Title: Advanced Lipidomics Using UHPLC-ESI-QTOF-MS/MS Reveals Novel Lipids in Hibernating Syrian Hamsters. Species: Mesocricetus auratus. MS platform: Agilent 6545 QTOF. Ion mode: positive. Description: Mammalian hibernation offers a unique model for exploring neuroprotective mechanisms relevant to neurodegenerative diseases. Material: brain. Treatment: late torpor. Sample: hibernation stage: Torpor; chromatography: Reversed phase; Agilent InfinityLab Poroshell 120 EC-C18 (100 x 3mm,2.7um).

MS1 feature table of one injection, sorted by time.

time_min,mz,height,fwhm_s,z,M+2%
5.82,465.331,5.6e2,37,-,-
5.82,425.337,5.1e2,6,-,-
5.85,623.503,2.7e3,7,1,-
5.85,657.234,1.5e3,10,-,-
5.85,612.556,1.4e3,26,-,-
5.85,883.532,1.4e3,6,1,-
5.85,905.513,1.3e3,5,1,-
5.85,1090.047,1.3e3,6,2,-
5.85,927.496,8.3e2,6,-,-
5.87,1079.057,1.7e3,6,2,-
5.87,1101.041,1.5e3,6,2,-
5.87,1112.031,1.2e3,7,2,-
5.87,1123.021,1.1e3,5,2,-
5.87,1134.014,7.7e2,4,2,-
5.87,549.489,6.4e2,24,-,-
5.87,900.558,5.8e2,5,-,-
5.90,158.999,5.0e2,29,-,-
5.90,558.449,4.8e2,8,-,-
5.92,675.543,2.2e3,7,1,-
5.92,126.127,5.8e2,74,-,-
5.92,340.357,5.6e2,9,-,-
5.95,214.982,4.8e2,38,-,-
5.97,262.981,5.5e2,35,-,-
5.97,222.149,5.0e2,12,-,-
5.97,440.358,4.9e2,80,-,-
5.99,324.228,5.5e2,43,-,-
6.00,230.957,1.2e3,223,-,-
6.00,678.507,6.7e2,7,1,-
6.00,204.124,6.1e2,20,-,-
6.00,284.179,4.9e2,34,-,-
6.02,613.559,5.7e2,24,-,-
6.02,645.497,5.7e2,223,-,-
6.02,945.484,5.3e2,4,-,-
6.02,119.049,4.8e2,82,-,-
6.04,903.497,2.9e3,6,1,-
6.04,876.559,1.1e3,6,1,-
6.04,562.566,8.6e2,29,-,-
6.04,1091.443,6.2e2,5,1,-
6.04,985.499,5.8e2,5,-,-
6.04,228.194,5.4e2,19,-,-
6.04,246.926,4.7e2,10,-,-
6.09,122.054,7.5e2,33,-,-
6.09,790.587,4.7e2,46,-,-
6.10,516.426,1.9e3,31,-,-
6.10,498.401,5.6e2,80,-,-
6.10,149.100,5.4e2,125,-,-
6.10,739.524,4.7e2,4,-,-
6.14,180.127,5.3e2,28,-,-
6.14,358.207,5.0e2,138,-,-
6.14,1210.810,4.6e2,5,-,-
6.15,878.569,3.7e3,6,1,20
6.15,907.529,2.7e3,7,1,16
6.15,929.511,1.6e3,7,1,-
6.15,557.449,1.6e3,36,-,-
6.15,701.558,9.5e2,7,-,-
6.15,565.432,7.2e2,27,-,-
6.15,484.384,4.7e2,7,-,-
6.17,885.548,2.4e3,8,1,-
6.17,902.574,7.4e2,7,1,-
6.17,807.420,5.4e2,6,2,-
6.17,649.517,4.8e2,4,-,-
6.17,427.380,4.7e2,9,-,-
6.19,641.545,5.7e2,39,-,-
6.19,921.886,5.5e2,6,2,-
6.19,773.945,5.0e2,6,2,-
6.19,457.289,4.7e2,22,-,-
6.19,521.385,4.5e2,15,-,-
6.20,1568.863,3.8e3,6,1,42
6.20,1546.881,3.8e3,6,1,43
6.20,605.455,3.0e3,24,1,17
6.20,900.892,1.4e3,7,2,-
6.20,1590.845,1.1e3,7,1,41
6.20,889.901,1.0e3,6,2,-
6.20,1181.751,9.0e2,6,1,-
6.20,517.429,7.7e2,33,-,-
6.20,994.865,6.6e2,5,2,-
6.20,558.451,6.2e2,16,-,-
6.20,877.897,5.3e2,7,-,-
6.22,366.140,6.0e2,6,-,-
6.22,616.463,6.0e2,64,-,-
6.22,210.113,4.5e2,24,-,-
6.24,884.543,1.1e3,14,-,-
6.24,553.389,8.7e2,25,1,-
6.24,383.330,6.0e2,55,-,-
6.24,427.385,5.1e2,25,-,-
6.24,771.517,4.9e2,5,-,-
6.25,531.408,3.4e3,30,1,14
6.25,575.503,6.7e2,13,-,-
6.25,995.861,5.8e2,7,-,-
6.25,329.159,5.0e2,9,-,-
6.27,704.522,5.2e2,16,-,-
6.29,808.512,2.3e3,19,-,-
6.29,110.084,8.0e2,29,-,-
6.29,144.927,5.2e2,61,-,-
6.29,151.122,5.1e2,23,-,-
6.30,804.553,1.8e3,11,-,-
6.30,241.039,8.0e2,38,-,-
6.30,830.494,7.5e2,13,-,-
6.30,558.428,7.2e2,8,-,-
6.32,858.505,1.2e3,6,1,-
6.32,880.487,6.7e2,5,-,-
6.32,976.498,6.1e2,5,2,-
6.32,321.228,4.7e2,63,-,-
6.34,564.430,1.8e3,27,-,-
6.34,809.516,1.2e3,23,-,-
6.34,987.987,5.6e2,6,-,-
6.34,998.475,5.6e2,10,2,-
6.34,120.983,5.3e2,38,-,-
6.34,378.329,4.9e2,59,-,-
6.35,834.526,2.3e3,21,1,-
6.35,805.556,8.6e2,12,1,-
6.35,954.514,4.7e2,7,2,-
6.35,138.091,4.6e2,38,-,-
6.37,950.521,9.1e2,7,1,-
6.37,569.384,8.0e2,27,-,-
6.37,819.513,5.6e2,5,-,-
6.37,132.139,5.1e2,43,-,-
6.37,481.473,5.1e2,31,-,-
6.39,868.519,3.1e3,7,1,17
6.39,625.519,1.3e3,7,-,-
6.39,814.558,5.7e2,4,-,-
6.39,1056.465,5.3e2,6,-,-
6.40,495.569,1.4e3,20,-,-
6.40,966.483,1.1e3,12,2,-
6.40,699.551,7.7e2,32,-,-
6.40,856.507,6.5e2,22,-,-
6.42,955.492,1.3e3,14,2,-
6.42,977.474,9.0e2,15,2,-
6.42,933.508,8.0e2,7,2,-
6.42,944.500,7.5e2,9,2,-
6.42,988.966,5.3e2,12,-,-
6.44,721.585,2.6e3,7,1,-
6.44,210.197,6.2e2,52,-,-
6.44,743.567,5.0e2,4,-,-
6.44,306.306,4.9e2,6,-,-
6.44,184.133,4.8e2,22,-,-
6.44,300.289,4.8e2,43,-,-
6.45,494.566,3.2e3,24,-,-
6.45,761.200,1.1e3,10,1,-
6.45,566.429,6.5e2,63,-,-
6.45,806.493,5.4e2,19,1,-
6.47,760.200,1.3e3,10,-,-
6.47,762.507,1.3e3,6,1,-
6.47,414.372,7.0e2,55,-,-
6.47,144.102,4.6e2,14,-,-
6.49,784.511,1.7e3,18,1,-
6.49,730.538,1.0e3,21,1,-
6.49,336.311,7.2e2,56,-,-
6.49,228.984,7.1e2,110,-,-
6.49,801.226,6.1e2,8,1,-
6.49,158.999,4.6e2,45,-,-
6.50,601.518,9.2e2,11,1,-
6.50,325.228,7.9e2,333,-,-
6.50,127.074,5.1e2,18,-,-
6.52,956.496,8.6e2,15,-,-
6.52,1231.762,6.9e2,6,1,-
6.52,415.273,5.4e2,14,-,-
6.52,763.199,5.0e2,5,-,-
6.52,626.570,4.5e2,23,-,-
6.54,657.234,2.1e3,7,1,-
6.54,780.554,1.9e3,8,1,-
6.54,1209.784,8.3e2,7,1,-
6.54,700.554,4.6e2,37,-,-
6.55,812.522,3.2e3,6,1,11
6.55,421.359,5.4e2,76,-,-
6.57,252.123,7.9e2,185,-,-
6.59,103.956,5.7e2,64,-,-
6.60,739.525,3.6e3,7,1,-
6.60,698.499,8.4e2,6,1,-
6.60,613.518,7.7e2,8,-,-
6.60,811.530,6.8e2,22,-,-
6.60,186.994,5.4e2,110,-,-
6.60,381.340,5.1e2,131,-,-
6.62,178.124,1.2e3,68,-,-
6.62,790.551,6.3e2,14,1,-
6.62,760.511,5.4e2,39,-,-
6.62,151.121,5.3e2,7,-,-
6.62,311.182,4.5e2,12,-,-
6.64,934.527,1.6e3,6,1,24
6.64,1040.472,8.5e2,6,1,-
6.64,603.509,5.5e2,36,-,-
6.64,937.502,5.0e2,7,-,-
6.65,810.527,1.2e3,21,-,-
6.65,251.185,7.7e2,51,-,-
6.65,110.084,6.4e2,17,-,-
6.65,874.505,5.6e2,6,-,-
6.65,528.411,5.3e2,14,-,-
6.65,236.970,4.6e2,23,-,-
6.67,804.555,7.8e2,9,1,-
6.67,466.370,5.3e2,53,-,-
6.67,226.988,5.1e2,24,-,-
6.67,700.234,4.7e2,9,-,-
6.67,103.087,4.7e2,12,-,-
6.67,455.348,4.7e2,50,-,-
6.69,227.024,5.4e2,217,-,-
6.69,427.388,4.7e2,21,-,-
6.70,738.506,1.9e3,7,-,-
6.70,385.346,7.4e2,10,-,-
6.70,416.374,5.5e2,7,-,-
6.70,319.284,5.4e2,64,-,-
